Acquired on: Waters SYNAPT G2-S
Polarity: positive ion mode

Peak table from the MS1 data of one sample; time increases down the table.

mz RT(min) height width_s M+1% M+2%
264.086 1.93 2.4e3 41 - -
204.102 1.93 2.2e3 29 - -
169.048 1.93 1.8e3 29 - -
308.151 1.93 1.3e3 29 - -
453.098 1.99 2.5e3 29 - -
234.113 1.99 2.5e3 29 - -
141.055 1.99 2.3e3 33 - -
161.060 1.99 2.3e3 55 - -
280.118 1.99 2.1e3 53 - -
396.126 1.99 1.9e3 34 - -
264.123 1.99 1.9e3 33 - -
295.077 1.99 1.8e3 29 - -
261.073 1.99 1.8e3 50 - -
187.108 1.99 1.7e3 29 - -
294.133 1.99 1.6e3 29 - -
438.137 1.99 1.5e3 29 - -
415.120 1.99 1.4e3 33 - -
216.101 1.99 1.1e3 34 - -
469.201 2.05 2.5e3 17 - -
232.096 2.05 2.5e3 26 - -
306.135 2.05 2.2e3 50 - -
322.131 2.05 2.2e3 45 - -
133.065 2.05 2.2e3 63 - -
121.065 2.05 2.0e3 82 - -
427.120 2.05 1.8e3 38 - -
236.127 2.05 1.7e3 55 - -
266.138 2.05 1.6e3 38 - -
282.133 2.05 1.3e3 46 - -
105.070 2.13 2.5e3 70 - -
165.091 2.13 2.3e3 53 - -
421.109 2.13 2.0e3 46 - -
135.081 2.13 1.9e3 51 - -
275.090 2.13 1.6e3 46 - -
131.086 2.13 1.6e3 75 - -
276.124 2.19 1.8e3 46 - -
175.112 2.19 1.1e3 82 - -
174.055 2.28 2.1e3 38 - -
152.032 2.28 1.8e3 38 - -
233.080 2.34 1.7e3 50 - -
466.143 2.34 1.4e3 24 - -
308.149 2.42 1.9e3 26 - -
244.097 2.42 1.7e3 50 - -
469.203 2.48 2.5e3 25 - -
189.091 2.48 2.1e3 66 - -
449.103 2.48 1.9e3 17 - -
179.106 2.48 1.4e3 32 - -
419.093 2.48 1.3e3 20 - -
369.115 2.48 1.0e3 36 - -
273.074 2.48 8.8e2 41 - -
277.105 2.54 2.4e3 25 - -
291.121 2.54 1.8e3 20 - -
405.113 2.54 1.6e3 44 - -
441.138 2.54 1.5e3 58 - -
117.070 2.54 1.2e3 46 - -
237.111 2.54 1.2e3 17 - -
247.095 2.62 2.2e3 66 - -
290.140 2.62 2.2e3 33 - -
121.101 2.62 2.1e3 41 - -
281.136 2.62 2.0e3 32 - -
107.085 2.62 1.8e3 49 - -
203.070 2.62 1.8e3 46 - -
346.131 2.62 1.8e3 24 - -
471.181 2.62 1.8e3 24 - -
195.101 2.62 1.3e3 24 - -
453.172 2.62 1.3e3 41 - -
231.101 2.62 1.1e3 77 - -
277.142 2.62 1.1e3 32 - -
249.147 2.62 1.0e3 54 - -
384.134 2.68 2.4e3 63 - -
201.956 2.68 2.4e3 29 - -
137.096 2.68 2.4e3 41 - -
235.095 2.68 2.3e3 63 - -
238.108 2.68 2.0e3 17 - -
245.080 2.68 1.8e3 57 - -
175.075 2.68 1.7e3 58 - -
145.065 2.68 9.6e2 37 - -
315.126 2.76 1.2e3 54 - -
219.101 2.90 2.5e3 37 - -
337.162 2.90 1.3e3 40 - -
274.106 2.90 1.3e3 32 - -
294.169 2.90 1.2e3 24 - -
297.111 2.90 5.8e2 40 - -
295.151 2.96 2.1e3 37 - -
111.081 2.96 2.1e3 20 - -
257.081 2.96 1.8e3 69 - -
273.111 2.96 1.4e3 15 - -
151.111 2.96 1.1e3 46 - -
447.124 2.96 8.9e2 52 - -
219.174 2.96 8.0e2 41 - -
311.183 3.02 2.5e3 12 - -
467.152 3.02 1.8e3 32 - -
297.130 3.02 1.5e3 20 - -
217.123 3.02 1.2e3 37 - -
125.097 3.02 7.3e2 49 - -
182.058 3.02 5.2e2 33 - -
469.167 3.10 2.4e3 24 - -
244.096 3.10 1.5e3 13 - -
297.167 3.10 1.1e3 37 - -
201.126 3.10 1.1e3 29 - -
116.070 3.10 7.7e2 29 - -
199.076 3.16 2.2e3 37 - -
177.091 3.16 2.2e3 24 - -
151.039 3.16 1.8e3 12 - -
261.112 3.16 1.6e3 36 - -
253.142 3.16 1.4e3 29 - -
173.096 3.16 1.2e3 70 - -
465.173 3.16 1.1e3 45 - -
332.152 3.16 9.6e2 42 - -
232.097 3.16 8.6e2 40 - -
313.161 3.16 8.4e2 53 - -
155.086 3.16 8.2e2 28 - -
223.061 3.16 8.1e2 45 - -
221.154 3.16 6.4e2 37 - -
153.068 3.16 6.2e2 25 - -
153.055 3.24 6.0e2 73 - -
253.104 3.29 2.4e3 20 - -
313.107 3.29 1.6e3 25 - -
273.167 3.29 8.4e2 15 - -
277.142 3.29 7.4e2 72 - -
271.203 3.38 2.3e3 28 - -
225.123 3.38 1.3e3 37 - -
233.153 3.38 1.3e3 54 - -
269.911 3.38 5.0e2 37 - -
293.136 3.43 2.2e3 17 - -
429.186 3.43 2.0e3 20 - -
285.187 3.43 1.6e3 37 - -
181.065 3.43 1.5e3 37 - -
371.166 3.43 1.4e3 17 - -
123.080 3.43 1.3e3 69 - -
175.076 3.43 7.7e2 45 - -
304.114 3.43 5.9e2 45 - -
303.120 3.43 4.1e2 20 - -
469.176 3.49 2.4e3 28 - -
177.164 3.49 2.3e3 15 - -
305.136 3.49 2.2e3 17 - -
447.196 3.49 2.0e3 24 - -
315.083 3.49 1.8e3 33 - -
193.052 3.49 1.8e3 42 - -
163.075 3.49 1.5e3 20 - -
330.136 3.49 1.4e3 52 - -
435.121 3.49 5.2e2 20 - -
489.135 3.49 4.0e2 32 - -
225.043 3.57 1.7e3 20 - -
461.105 3.57 1.3e3 44 - -
309.168 3.57 9.4e2 33 - -
353.156 3.57 6.8e2 45 - -
453.175 3.57 6.2e2 20 - -
191.143 3.63 1.8e3 32 - -
401.141 3.63 1.7e3 20 - -
465.134 3.63 7.7e2 37 - -
159.118 3.63 5.4e2 60 - -
121.101 3.71 2.4e3 17 - -
405.113 3.71 1.9e3 32 - -
211.131 3.71 1.8e3 17 - -
140.068 3.71 1.8e3 204 - -
279.120 3.71 1.5e3 33 - -
173.079 3.71 1.0e3 57 - -
114.971 3.71 8.9e2 187 - -
110.976 3.71 5.5e2 70 - -
497.123 3.77 1.6e3 20 - -
165.055 3.77 1.2e3 25 - -
459.124 3.77 1.1e3 45 - -
305.100 3.77 1.1e3 37 - -
455.188 3.77 1.1e3 69 - -
246.111 3.77 8.4e2 33 - -
305.185 3.85 2.2e3 37 - -
343.137 3.85 1.8e3 24 - -
173.133 3.85 1.7e3 17 - -
317.099 3.85 8.3e2 28 - -
199.180 3.85 7.2e2 25 - -
245.078 3.85 4.3e2 41 - -
196.912 3.85 3.8e2 28 - -
423.125 3.91 2.0e3 25 - -
205.121 3.91 1.5e3 28 - -
443.152 3.91 1.4e3 35 - -
218.928 3.91 1.1e3 65 - -
152.986 3.91 5.6e2 45 - -
321.129 3.91 5.6e2 25 - -
335.144 3.91 5.4e2 45 - -
105.034 3.96 2.4e3 24 - -
152.062 3.96 2.0e3 28 - -
399.161 3.96 2.0e3 32 - -
153.070 3.96 1.5e3 20 - -
136.931 3.96 1.1e3 162 - -
475.120 3.96 1.0e3 28 - -
523.252 3.96 8.5e2 37 - -
252.125 3.96 4.7e2 45 - -
471.183 4.04 2.6e3 20 - -
351.141 4.04 1.2e3 21 - -
141.984 4.04 1.0e3 122 - -
268.098 4.04 9.7e2 44 - -
279.156 4.04 5.0e2 57 - -
138.990 4.04 4.9e2 129 - -
287.202 4.10 2.3e3 28 - -
139.006 4.10 2.2e3 25 - -
397.146 4.10 2.1e3 28 - -
311.088 4.10 1.9e3 40 - -
151.076 4.10 1.7e3 40 - -
182.057 4.10 1.4e3 35 - -
349.095 4.10 1.3e3 25 - -
281.100 4.10 1.2e3 32 - -
221.116 4.10 1.1e3 85 - -
435.197 4.10 8.4e2 37 - -
411.125 4.10 5.6e2 57 - -
287.103 4.10 4.7e2 32 - -
288.126 4.18 2.2e3 21 - -
431.129 4.18 1.5e3 28 - -
219.063 4.18 1.2e3 20 - -
237.110 4.18 7.3e2 57 - -
223.906 4.18 5.6e2 72 - -
135.993 4.18 4.2e2 65 - -
118.065 4.24 2.5e3 17 - -
105.070 4.24 2.4e3 17 - -
231.137 4.24 2.3e3 12 - -
128.062 4.24 2.3e3 17 - -
257.118 4.24 2.3e3 20 - -
249.148 4.24 2.2e3 20 - -
219.138 4.24 2.2e3 32 - -
223.132 4.24 2.2e3 25 - -
143.085 4.24 2.0e3 20 - -
141.018 4.24 2.0e3 20 - -
117.070 4.24 2.0e3 17 - -
232.997 4.24 1.8e3 33 - -
123.081 4.24 1.8e3 25 - -
147.117 4.24 1.7e3 17 - -
183.116 4.24 1.6e3 45 - -
141.070 4.24 1.6e3 17 - -
203.106 4.24 1.5e3 28 - -
163.111 4.24 1.4e3 33 - -
201.127 4.24 1.4e3 32 - -
261.109 4.24 1.2e3 32 - -
171.081 4.24 1.1e3 37 - -
171.117 4.24 8.8e2 45 - -
189.127 4.24 8.7e2 37 - -
415.141 4.24 8.1e2 37 - -
161.132 4.24 7.8e2 37 - -
181.123 4.24 7.7e2 48 - -
113.940 4.24 7.1e2 57 - -
461.142 4.24 3.8e2 33 - -
283.095 4.32 1.8e3 20 - -
382.070 4.32 1.7e3 37 - -
409.182 4.32 1.4e3 37 - -
132.081 4.32 9.8e2 45 - -
173.096 4.32 7.2e2 20 - -
297.076 4.32 6.3e2 28 - -
232.100 4.32 5.6e2 25 - -
221.078 4.38 2.2e3 24 - -
253.141 4.38 2.1e3 20 - -
149.133 4.38 1.7e3 25 - -
193.086 4.38 1.4e3 28 - -
233.079 4.38 1.3e3 15 - -
451.154 4.38 1.2e3 28 - -
195.138 4.38 9.0e2 15 - -
207.110 4.38 7.8e2 48 - -
107.049 4.38 5.0e2 40 - -
163.075 4.44 2.0e3 25 - -
301.162 4.44 1.3e3 25 - -
233.152 4.44 1.3e3 15 - -
307.151 4.44 4.8e2 62 - -
193.133 4.44 3.7e2 25 - -
239.139 4.52 2.2e3 17 - -
457.110 4.52 1.3e3 13 - -
271.205 4.52 8.8e2 52 - -
202.048 4.52 8.7e2 32 - -
356.244 4.52 7.5e2 28 - -
196.912 4.52 4.8e2 81 - -
309.080 4.52 3.8e2 25 - -
131.951 4.58 7.6e2 166 - -
281.171 4.58 6.9e2 28 - -
291.120 4.66 2.4e3 16 - -
235.132 4.66 1.5e3 21 - -
273.110 4.66 1.4e3 53 - -
158.961 4.66 1.2e3 202 - -
192.949 4.66 1.1e3 158 - -
453.173 4.66 8.0e2 45 - -
473.139 4.66 5.0e2 28 - -
199.180 4.66 3.8e2 81 - -
177.958 4.66 3.0e2 20 - -
181.933 4.71 1.1e3 121 - -
486.230 4.71 8.5e2 28 - -
213.923 4.71 4.3e2 25 - -
270.909 4.71 4.0e2 21 - -
545.784 4.71 3.2e2 16 - -
247.894 4.71 3.1e2 32 - -
457.202 4.79 2.0e3 28 - -
191.940 4.79 1.7e3 109 - -
259.095 4.79 1.4e3 15 - -
307.114 4.79 1.3e3 25 - -
293.140 4.79 1.3e3 36 - -
487.119 4.79 7.7e2 36 - -
471.183 4.79 6.7e2 41 - -
237.936 4.79 4.6e2 73 - -
290.855 4.79 4.4e2 44 - -
124.956 4.79 4.3e2 76 - -
452.191 4.85 2.3e3 28 - -
537.230 4.85 1.8e3 15 - -
385.144 4.85 1.5e3 23 - -
165.091 4.85 1.3e3 28 - -
217.104 4.85 5.4e2 64 - -
237.933 4.85 5.3e2 40 - -
341.031 4.85 3.6e2 49 - -
197.908 4.85 3.3e2 40 - -
125.096 4.91 1.9e3 20 - -
197.081 4.91 1.8e3 12 - -
301.072 4.91 8.3e2 76 - -
469.164 4.91 8.1e2 12 - -
318.228 4.91 7.6e2 25 - -
161.060 4.91 6.0e2 23 - -
521.234 4.91 5.9e2 32 - -
251.122 4.91 5.5e2 45 - -
196.975 4.91 4.4e2 28 - -
156.890 4.91 4.0e2 76 - -
371.203 4.91 3.3e2 32 - -
201.886 4.91 2.5e2 43 - -
309.130 4.91 2.1e2 28 - -
191.107 4.99 2.0e3 20 - -
149.096 4.99 1.5e3 16 - -
177.055 4.99 1.5e3 20 - -
370.221 4.99 1.3e3 20 - -
163.112 4.99 8.8e2 16 - -
437.214 4.99 5.0e2 36 - -
287.916 4.99 4.6e2 45 - -
149.907 4.99 4.5e2 73 - -
188.938 4.99 4.3e2 52 - -
191.932 4.99 4.2e2 68 - -
170.997 4.99 3.0e2 15 - -
291.156 4.99 2.6e2 25 - -
234.943 4.99 2.5e2 21 - -
271.205 5.04 2.2e3 20 - -
181.086 5.04 1.7e3 20 - -
253.195 5.04 1.5e3 21 - -
218.928 5.04 1.3e3 133 - -
236.938 5.04 1.2e3 170 - -
263.089 5.04 1.2e3 25 - -
142.966 5.04 1.1e3 202 - -
191.143 5.04 9.8e2 13 - -
407.134 5.04 7.0e2 40 - -
316.211 5.04 5.2e2 32 - -
246.894 5.04 3.0e2 40 - -
305.104 5.04 2.7e2 32 - -
130.966 5.12 1.5e3 182 - -
250.900 5.12 1.2e3 125 29 -
295.151 5.12 1.2e3 25 - -
305.145 5.12 6.3e2 25 - -
149.023 5.12 5.7e2 25 - -
227.883 5.12 5.3e2 73 - -
279.157 5.12 4.3e2 40 - -
214.918 5.12 4.3e2 48 - -
193.917 5.12 4.1e2 69 - -
270.906 5.12 3.3e2 48 - -
138.963 5.12 3.2e2 44 - -
407.129 5.18 1.7e3 20 - -
455.188 5.18 1.5e3 16 - -
151.922 5.18 1.5e3 96 - -
209.928 5.18 1.1e3 81 - -
269.910 5.18 7.2e2 43 - -
290.859 5.18 6.1e2 93 - -
307.860 5.18 4.4e2 35 - -
245.894 5.26 2.1e3 96 - -
133.065 5.26 1.8e3 23 - -
208.944 5.26 1.7e3 92 - -
165.070 5.26 1.1e3 20 - -
149.060 5.26 1.0e3 25 - -
209.939 5.26 9.7e2 146 - -
141.959 5.26 8.9e2 195 - -
286.921 5.26 6.2e2 113 - -
150.915 5.26 4.3e2 64 - -
358.128 5.26 4.0e2 20 - -
116.951 5.26 4.0e2 53 - -
468.189 5.26 2.2e2 23 - -
167.917 5.32 1.7e3 92 - -
345.178 5.32 1.2e3 20 35 -
123.080 5.32 1.1e3 20 - -
309.937 5.32 6.8e2 98 - -
223.094 5.38 2.2e3 23 - -
263.106 5.38 1.7e3 20 - -
239.058 5.38 1.1e3 28 - -
425.137 5.38 1.0e3 33 - -
245.076 5.38 7.6e2 32 - -
295.166 5.38 7.0e2 20 - -
168.102 5.38 6.1e2 28 - -
179.065 5.38 4.9e2 33 - -
192.928 5.38 3.7e2 36 - -
217.084 5.45 2.3e3 20 - -
115.055 5.45 2.0e3 16 - -
126.972 5.45 1.7e3 216 - -
421.145 5.45 7.3e2 15 - -
225.147 5.45 6.0e2 20 - -
107.049 5.45 5.0e2 32 - -
305.185 5.51 2.1e3 48 25 -
112.956 5.51 1.5e3 165 - -
125.986 5.51 1.0e3 284 - -
410.148 5.51 4.1e2 28 - -
247.891 5.51 3.1e2 23 - -
117.935 5.59 1.2e3 190 - -
487.118 5.59 1.0e3 25 - -
159.957 5.59 1.0e3 117 - -
144.992 5.59 7.3e2 165 - -
182.059 5.59 5.4e2 57 - -
111.968 5.59 4.1e2 106 - -
